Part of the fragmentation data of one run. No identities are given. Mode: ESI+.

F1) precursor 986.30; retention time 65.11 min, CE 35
# peak_mz,INTENSITY
483.5430,10.9
640.2272,24.8
669.5075,49.9
858.0356,61.9
887.4786,12.5
907.4562,17.2
959.6376,100.0

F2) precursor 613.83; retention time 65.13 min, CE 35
# peak_mz,INTENSITY
313.9865,24.1
319.8342,13.8
377.0937,31.0
397.4053,13.8
443.2264,100.0
497.3527,36.2
539.5048,12.5
553.2190,34.7
569.7274,52.8
577.1352,72.2
595.2022,58.3
610.6562,23.8

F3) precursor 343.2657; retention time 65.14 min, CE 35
# peak_mz,INTENSITY
149.1789,1.3
161.1057,1.1
283.1663,1.2
297.3279,2.0
307.2598,6.0
325.2534,100.0
326.1163,2.2
334.8733,1.3

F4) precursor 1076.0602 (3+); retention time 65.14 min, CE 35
# peak_mz,INTENSITY
1139.3572,1.6
1245.3196,1.9
1876.3215,2.0
1898.9714,1.9
1909.0486,3.1
1914.1654,2.0
1934.2933,4.0
1935.8245,1.9
1945.0555,9.2
1953.0416,6.4
1955.9901,12.9
1962.0085,15.7
1968.5398,9.4
1971.3401,3.4
1976.8152,2.0
1982.7550,5.2
1986.6588,100.0
1992.1056,6.4
1993.2201,4.7
1994.6692,4.5
1996.9061,1.7
1997.6307,7.8

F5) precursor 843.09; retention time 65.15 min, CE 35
# peak_mz,INTENSITY
483.4417,61.0
530.3287,12.1
546.2765,31.1
760.3434,43.9
811.8748,83.8
824.1650,100.0
824.8033,81.3

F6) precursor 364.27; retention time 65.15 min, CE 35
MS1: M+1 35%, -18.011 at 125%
# peak_mz,INTENSITY
119.0113,23.9
147.1383,13.4
152.9813,9.1
162.8978,5.5
173.1410,18.4
177.0233,25.8
202.8327,33.5
227.0530,38.5
230.2856,15.1
294.7017,38.7
302.3371,100.0
305.2398,83.3
317.1592,6.2
323.1615,37.4
329.2747,5.5
336.2218,10.5
346.2155,88.8
347.6931,25.3

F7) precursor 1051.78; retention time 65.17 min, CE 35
# peak_mz,INTENSITY
489.3518,18.6
570.9766,19.1
874.5956,100.0
891.9797,50.9

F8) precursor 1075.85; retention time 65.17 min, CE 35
# peak_mz,INTENSITY
791.8569,100.0
947.6929,11.6
1015.4508,29.0

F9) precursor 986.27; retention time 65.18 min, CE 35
# peak_mz,INTENSITY
768.4202,16.7
771.8855,20.2
904.7706,42.0
910.5553,12.9
916.2788,9.3
939.8105,6.9
942.0408,7.5
944.5505,100.0
945.6958,49.6
977.3424,12.8

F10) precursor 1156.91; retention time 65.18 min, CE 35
# peak_mz,INTENSITY
513.1207,6.4
518.2825,23.7
1095.7509,13.1
1139.1292,50.9
1140.1316,100.0

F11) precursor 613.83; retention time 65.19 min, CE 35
# peak_mz,INTENSITY
221.9563,57.7
235.8517,10.1
365.1894,21.9
385.3715,21.0
443.3641,62.4
466.6870,32.0
493.7075,16.6
515.6988,10.9
553.5003,50.5
556.8836,34.8
577.1102,26.5
577.8900,11.6
581.2413,43.5
595.2842,92.7
596.1802,53.3
604.3109,100.0

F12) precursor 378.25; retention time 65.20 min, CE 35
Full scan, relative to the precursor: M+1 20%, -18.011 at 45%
# peak_mz,INTENSITY
112.9825,7.9
117.0486,8.2
122.8847,8.1
125.0376,11.7
127.0769,15.4
139.1123,16.2
143.1272,6.9
161.1289,9.9
168.8225,7.0
185.0641,7.9
193.1381,7.8
194.9778,7.6
215.1141,16.8
247.0609,7.2
288.7698,6.8
311.2913,10.9
318.1516,13.1
319.1638,7.6
343.2964,8.5
357.2484,30.1
360.2175,100.0
361.0061,60.3

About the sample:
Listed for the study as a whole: food metagenome, blank sample
MS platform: LTQ-FT (Thermo Fisher Scientific)
Sample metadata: food: Liquid milk; organism: food metagenome
Project: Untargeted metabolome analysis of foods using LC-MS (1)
